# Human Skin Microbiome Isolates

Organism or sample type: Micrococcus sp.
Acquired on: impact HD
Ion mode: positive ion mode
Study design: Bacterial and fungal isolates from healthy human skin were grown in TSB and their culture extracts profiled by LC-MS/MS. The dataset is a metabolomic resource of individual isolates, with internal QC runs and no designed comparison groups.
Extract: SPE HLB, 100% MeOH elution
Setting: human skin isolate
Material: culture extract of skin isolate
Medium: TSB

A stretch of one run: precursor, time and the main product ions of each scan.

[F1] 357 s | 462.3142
mass;rel_int
223.0436;25
299.0519;27
350.1815;92
351.1868;77
462.3141;999

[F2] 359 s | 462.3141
mass;rel_int
223.0469;26
225.0256;18
350.1837;126
351.1893;23
352.1974;17
459.3530;38
462.3149;999

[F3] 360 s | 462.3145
mass;rel_int
223.0399;28
299.0502;31
333.1581;44
350.1830;144
351.1856;63
352.1899;26
459.3063;25
462.3150;999

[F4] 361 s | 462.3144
mass;rel_int
171.1164;62
225.0231;42
299.0451;50
350.1854;155
351.1779;44
459.3036;70
462.3123;999

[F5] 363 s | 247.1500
mass;rel_int
98.0263;73
120.0512;521
124.0583;999
148.0613;193
153.0437;58
154.0468;326
165.0890;78
172.0898;71
217.1166;87
227.0640;55

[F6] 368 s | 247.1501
mass;rel_int
70.0266;135
83.0233;86
98.0267;181
120.0501;300
124.0570;999
125.0612;54
148.0600;291
154.0473;362
165.0885;76
172.0886;74

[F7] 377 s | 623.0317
mass;rel_int
269.9227;43
287.9340;47
289.9291;74
290.9153;50
291.9244;46
331.9421;122
333.9386;45
351.9508;102
353.9454;46
373.9561;45
393.9635;237
395.9602;42
413.9702;160
415.9665;141
455.9824;214
457.9776;61
475.9890;218
477.9857;398
540.0040;999
541.0060;94
558.0156;333
623.0321;845

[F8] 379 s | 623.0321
mass;rel_int
269.9213;41
287.9328;37
289.9302;63
290.9148;45
329.9474;44
331.9434;120
333.9385;43
351.9498;80
353.9457;50
373.9558;41
393.9623;241
413.9699;144
415.9660;136
455.9831;214
457.9778;59
475.9891;216
477.9852;385
478.9812;38
540.0039;999
541.0048;98
558.0151;291
623.0317;847

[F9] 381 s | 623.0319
mass;rel_int
269.9225;42
287.9336;49
289.9300;79
291.9248;42
329.9460;43
331.9431;136
333.9381;43
351.9498;101
353.9467;47
393.9624;238
395.9594;42
413.9698;149
415.9663;132
455.9827;206
457.9786;70
475.9891;217
477.9855;396
478.9839;41
540.0040;999
541.0065;104
558.0153;352
623.0317;816

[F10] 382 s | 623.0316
mass;rel_int
269.9220;43
287.9338;43
289.9296;76
290.9142;42
329.9473;43
331.9437;118
333.9388;45
351.9508;91
353.9461;44
373.9561;41
393.9637;232
395.9589;44
413.9708;133
415.9653;134
455.9829;199
457.9770;68
475.9895;234
477.9846;387
540.0041;999
541.0072;90
558.0143;325
623.0318;825

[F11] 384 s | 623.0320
mass;rel_int
269.9216;46
287.9341;44
289.9306;73
290.9137;45
291.9242;43
311.9354;42
331.9423;118
333.9380;38
351.9500;84
353.9460;42
393.9626;229
395.9579;42
413.9701;144
415.9657;140
455.9816;196
457.9788;55
475.9891;215
477.9850;381
540.0038;999
541.0054;102
558.0139;309
623.0310;831

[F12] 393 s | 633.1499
mass;rel_int
223.0463;120
224.0453;100
225.0371;146
226.0248;63
227.0260;62
266.9807;36
283.0336;49
284.9982;129
286.9935;113
299.0489;46
301.0458;89
302.0516;49
303.0046;41
355.0590;164
356.0617;147
357.0583;227
358.0581;70
359.0237;66
361.0193;73
373.1030;51
375.0672;35
633.1492;999

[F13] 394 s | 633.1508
mass;rel_int
167.0311;39
223.0451;121
224.0452;67
225.0242;80
226.0407;28
266.9848;31
283.0326;26
284.9965;108
285.9920;40
286.9945;87
299.0479;108
300.0508;51
301.0500;86
343.0027;30
355.0605;177
356.0602;103
357.0581;207
358.0555;58
359.0184;43
360.0193;28
361.0179;87
633.1493;999

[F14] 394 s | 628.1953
mass;rel_int
73.0079;84
149.0193;93
167.0301;87
223.0451;458
224.0459;115
225.0240;264
266.9843;149
281.0355;115
284.9957;371
286.9952;62
297.0672;66
299.0486;559
300.0497;127
301.0464;108
355.0597;999
356.0608;369
357.0580;182
359.0199;241
360.0203;94
371.0924;142
429.0802;96
625.0399;82

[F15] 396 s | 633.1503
mass;rel_int
167.0329;48
223.0457;204
224.0444;54
225.0411;134
227.0206;108
281.0350;48
284.9973;116
285.9965;85
286.9980;154
299.0489;151
300.0474;63
301.0450;91
302.0499;48
355.0596;168
356.0592;144
357.0576;326
358.0613;84
359.0179;63
359.0575;45
360.0202;86
361.0180;120
633.1495;999

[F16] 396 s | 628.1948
mass;rel_int
223.0447;446
224.0427;113
225.0251;340
266.9835;136
281.0357;91
284.9956;460
285.9950;108
297.0665;88
299.0492;455
300.0488;133
301.0467;80
355.0599;999
356.0610;393
357.0590;232
359.0191;320
360.0195;120
361.0177;86
371.0933;120
372.0961;71
373.0789;84
429.0795;72
625.0403;129

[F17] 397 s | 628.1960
mass;rel_int
149.0197;101
207.0133;133
223.0448;466
224.0445;136
225.0240;308
226.0249;98
266.9855;184
284.9947;409
285.9974;129
299.0498;500
300.0513;249
341.0031;122
355.0600;999
356.0602;343
357.0596;208
359.0182;366
360.0193;118
371.0924;99
372.0895;103
373.0822;195
625.0353;608
625.2853;103

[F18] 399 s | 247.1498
mass;rel_int
70.0262;28
83.0257;44
98.0257;142
103.0223;64
107.0278;140
120.0508;180
124.0570;999
125.0576;61
126.0468;27
148.0611;252
149.0630;41
153.0402;49
154.0484;157
165.0897;87
206.1182;33
245.1078;39

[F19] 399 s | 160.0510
mass;rel_int
103.0189;51
115.0221;193
117.0277;211
118.0317;74
120.0245;55
130.0362;999
131.0434;129
132.0532;212
142.0374;93
143.0461;303
160.0507;253

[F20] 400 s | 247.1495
mass;rel_int
70.0260;35
83.0234;41
98.0258;95
103.0182;27
107.0291;67
120.0504;244
124.0573;999
125.0599;53
143.0454;24
148.0598;274
149.0619;25
153.0383;27
154.0479;203
165.0875;110
172.0846;50
189.0912;55

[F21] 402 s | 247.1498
mass;rel_int
83.0242;40
98.0266;91
103.0204;37
107.0287;30
120.0493;187
124.0572;999
125.0599;70
148.0609;189
153.0402;36
154.0482;138
165.0899;67
172.0888;35
189.0900;34

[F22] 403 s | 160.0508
mass;rel_int
115.0231;163
117.0267;150
118.0338;62
130.0361;999
131.0400;188
132.0515;334
142.0385;70
143.0462;333
160.0490;407

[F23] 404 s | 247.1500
mass;rel_int
83.0234;24
98.0260;42
103.0228;42
107.0271;81
120.0503;244
124.0574;999
125.0596;60
148.0603;279
154.0489;52
165.0894;122
172.0888;42
217.1135;24

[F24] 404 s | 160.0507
mass;rel_int
103.0220;39
115.0226;171
117.0271;183
118.0340;56
130.0369;999
131.0391;87
132.0513;169
133.0255;57
142.0379;36
143.0440;153
160.0502;327

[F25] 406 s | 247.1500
mass;rel_int
83.0252;64
98.0260;81
99.0286;25
103.0205;39
107.0281;56
120.0519;176
124.0570;999
125.0415;32
125.0608;34
148.0600;265
149.0620;25
154.0469;105
155.0547;22
165.0890;57
189.0897;59

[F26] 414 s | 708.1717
mass;rel_int
223.0443;75
224.0467;46
225.0242;44
284.9960;45
299.0488;74
299.2457;340
300.0470;64
300.2521;47
301.0483;76
313.2624;48
355.0636;68
356.0599;118
357.0586;148
358.0613;85
359.0200;40
361.0163;64
362.0204;58
373.0873;33
430.0814;35
431.0785;38
537.4796;33
708.1713;999

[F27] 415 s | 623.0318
mass;rel_int
269.9222;49
287.9335;53
289.9289;80
290.9136;41
291.9257;44
329.9467;55
331.9430;143
351.9507;88
353.9460;55
373.9566;38
393.9638;245
395.9585;46
413.9692;148
415.9653;148
455.9821;219
457.9794;56
475.9892;250
477.9847;384
540.0038;999
541.0076;102
558.0150;351
623.0308;844

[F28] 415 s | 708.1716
mass;rel_int
224.0460;63
225.0270;68
226.0245;63
285.9978;68
286.9926;90
299.0520;84
299.2450;432
300.0497;53
300.2471;111
301.0453;76
302.0475;55
313.2594;94
355.0565;77
356.0622;169
357.0595;220
358.0588;137
359.0564;82
360.0168;57
361.0132;141
362.0147;111
432.0832;68
708.1721;999

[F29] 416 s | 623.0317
mass;rel_int
269.9222;44
289.9286;68
290.9142;40
291.9258;39
311.9368;40
331.9427;122
333.9405;38
351.9499;84
353.9460;47
373.9568;43
393.9635;227
395.9607;45
413.9709;145
415.9655;126
455.9828;219
457.9782;66
475.9897;219
477.9853;370
540.0039;999
541.0070;94
558.0157;312
623.0315;797

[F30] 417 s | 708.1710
mass;rel_int
149.0195;71
223.0436;58
225.0398;66
266.9843;41
285.2294;59
285.9985;43
299.0443;46
299.2454;451
300.0561;43
300.2491;68
313.2630;97
314.2644;42
355.0615;72
356.0621;82
357.0564;129
358.0595;115
359.0216;47
361.0193;82
362.0192;76
538.4781;46
551.3234;44
708.1724;999

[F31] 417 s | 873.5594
mass;rel_int
349.2408;13
631.3399;13
873.5582;999

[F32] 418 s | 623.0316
mass;rel_int
269.9226;47
287.9336;46
289.9293;74
290.9147;48
329.9472;46
331.9430;131
333.9386;46
351.9507;84
353.9460;50
373.9559;44
393.9638;257
395.9594;48
413.9712;154
415.9670;141
455.9823;233
457.9788;68
475.9896;228
477.9846;395
540.0039;999
541.0073;90
558.0154;334
623.0317;845

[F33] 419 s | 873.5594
mass;rel_int
631.3249;23
873.5596;999

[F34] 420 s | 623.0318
mass;rel_int
125.9623;39
269.9212;43
289.9291;61
290.9136;43
291.9251;47
329.9482;39
331.9432;128
351.9493;95
353.9462;45
373.9563;44
393.9630;209
395.9586;41
413.9698;140
415.9666;125
455.9816;194
457.9793;56
475.9894;199
477.9851;361
540.0040;999
541.0062;90
558.0152;309
623.0319;838

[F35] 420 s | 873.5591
mass;rel_int
284.8057;20
646.3609;14
873.5597;999

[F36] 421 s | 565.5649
mass;rel_int
281.2795;163
282.2651;967
283.2680;226
284.2808;63
299.2928;164
300.2956;84
309.3158;207
310.2993;999
311.3009;252
312.3069;80
327.3251;209
328.3336;63
563.4025;29
565.5618;77

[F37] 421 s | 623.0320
mass;rel_int
269.9222;51
287.9339;43
289.9300;66
290.9148;47
329.9489;53
331.9434;138
333.9389;42
351.9492;95
353.9460;56
373.9554;47
393.9634;234
395.9575;44
413.9705;159
415.9651;141
455.9824;205
457.9799;72
475.9891;229
477.9849;385
540.0036;999
541.0059;86
558.0153;357
623.0317;799

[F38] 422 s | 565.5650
mass;rel_int
83.0487;17
97.0656;18
199.1219;23
281.2819;106
282.2657;999
283.2667;216
284.2775;39
299.2932;167
300.2974;64
309.3132;177
310.2505;22
310.2979;936
311.3015;240
312.3072;30
327.3273;167
328.3278;51
563.3382;23
565.5607;36

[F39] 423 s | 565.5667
mass;rel_int
237.0926;26
281.2813;143
282.2654;955
283.2689;255
284.2751;59
285.2888;29
299.2934;215
300.2958;52
309.3156;190
310.2980;999
311.3003;275
312.3109;21
327.3251;177
328.3289;34
565.5632;62

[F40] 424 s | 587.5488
mass;rel_int
255.2194;24
437.1911;59
475.9909;46
558.0161;257
585.4307;90
586.0486;88
587.5480;999

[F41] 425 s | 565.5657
mass;rel_int
184.8682;14
281.2800;205
282.2656;991
283.2685;203
284.2759;34
299.2938;201
300.2947;83
301.2982;14
309.3134;173
310.2993;999
311.3017;186
312.3086;13
327.3265;158
328.3279;44
547.5573;21
563.3723;14
565.5640;56

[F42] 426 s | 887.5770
mass;rel_int
299.2468;8
387.2709;5
645.3460;5
885.6155;7
887.5750;999

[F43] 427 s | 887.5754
mass;rel_int
299.2437;6
369.2555;8
370.2568;7
645.3506;8
887.5749;999

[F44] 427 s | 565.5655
mass;rel_int
122.0718;12
281.2805;162
282.2658;930
283.2697;233
284.2785;45
299.2929;158
300.2968;44
309.3150;176
310.2985;999
311.3015;249
312.3098;41
327.3259;174
328.3287;64
329.3260;12
562.4122;13
563.3696;14
565.5593;27

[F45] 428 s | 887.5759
mass;rel_int
370.2585;6
645.3480;6
725.5267;7
887.5755;999

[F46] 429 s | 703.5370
mass;rel_int
84.9920;151
95.0515;228
97.0673;135
108.9961;215
109.0697;172
111.0859;207
125.1052;110
127.0106;230
137.1044;127
145.0225;368
151.1236;109
194.9835;164
207.1899;181
225.2033;390
299.0476;226
299.2447;435
355.0599;372
356.0566;115
369.2546;999
370.2591;188
387.2677;197
388.2702;145

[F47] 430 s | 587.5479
mass;rel_int
283.2472;10
310.2969;17
475.9927;21
494.0065;12
558.0168;117
585.4280;11
586.0435;40
587.5479;999

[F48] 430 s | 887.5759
mass;rel_int
284.8002;7
369.2555;10
887.5742;999

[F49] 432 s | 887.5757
mass;rel_int
388.2699;10
645.3412;8
887.5750;999

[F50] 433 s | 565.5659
mass;rel_int
281.2803;155
282.2657;999
283.2679;217
284.2742;16
299.2938;174
300.2971;53
309.3139;135
310.2990;964
311.3022;243
312.3064;23
327.3253;177
328.3297;45
565.5650;45

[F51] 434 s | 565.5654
mass;rel_int
281.2810;127
282.2654;999
283.2687;222
284.2744;26
299.2939;173
300.2956;42
309.3142;142
310.2984;989
311.3033;216
312.3078;25
327.3255;155
328.3260;42
565.5670;35

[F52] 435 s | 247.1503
mass;rel_int
83.0257;57
98.0265;31
103.0211;53
107.0280;104
120.0495;169
124.0572;999
125.0404;19
125.0609;71
148.0612;158
149.0640;23
154.0499;76
155.0505;22
165.0886;56
189.0909;20
245.1071;21

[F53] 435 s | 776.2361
mass;rel_int
167.0309;86
223.0450;297
225.0259;156
266.9841;76
281.0365;127
284.9962;257
297.0707;77
299.0484;521
300.0491;121
301.0479;72
341.0078;71
355.0602;999
356.0613;360
357.0595;236
359.0190;461
360.0195;117
361.0181;70
371.0926;300
372.0960;89
373.0796;75
429.0833;207
430.0846;80

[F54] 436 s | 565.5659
mass;rel_int
281.2818;131
282.2654;999
283.2693;200
284.2733;29
299.2921;174
300.2964;47
309.3140;123
310.2989;935
311.3027;255
312.3064;24
327.3254;157
328.3279;58
565.5627;32

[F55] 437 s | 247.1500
mass;rel_int
70.0262;44
83.0250;63
98.0271;53
107.0293;116
120.0495;107
124.0568;999
125.0594;85
148.0615;239
149.0620;23
154.0490;85
165.0893;90

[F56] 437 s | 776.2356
mass;rel_int
167.0311;108
223.0445;274
225.0253;101
281.0367;130
284.9956;236
297.0705;88
299.0492;496
300.0489;90
301.0475;91
341.0057;73
355.0603;999
356.0609;380
357.0579;233
359.0192;377
360.0178;120
361.0168;97
371.0924;277
372.0932;122
373.0826;77
415.0319;62
429.0811;237
430.0822;98

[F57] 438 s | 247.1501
mass;rel_int
70.0270;26
83.0258;38
98.0268;49
107.0285;66
120.0503;121
124.0574;999
125.0596;65
148.0603;204
154.0489;104
165.0903;54
172.0889;24
189.0908;32
206.1210;21

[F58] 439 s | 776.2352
mass;rel_int
149.0204;72
167.0305;91
223.0455;345
225.0253;99
281.0365;113
284.9959;199
297.0716;66
299.0486;431
300.0482;145
301.0472;102
341.0060;88
355.0596;999
356.0606;325
357.0574;240
359.0186;413
360.0186;130
361.0197;86
371.0932;230
372.0931;90
373.0846;65
429.0815;163
430.0818;81

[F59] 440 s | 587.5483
mass;rel_int
393.9629;13
475.9828;30
558.0141;116
559.0227;15
585.0675;13
587.5477;999

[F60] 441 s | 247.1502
mass;rel_int
70.0288;28
83.0244;30
98.0261;31
103.0210;20
107.0283;89
120.0512;126
124.0573;999
125.0608;55
148.0602;250
149.0658;36
154.0474;60
165.0885;85
166.0900;19
189.0900;31
245.1115;24
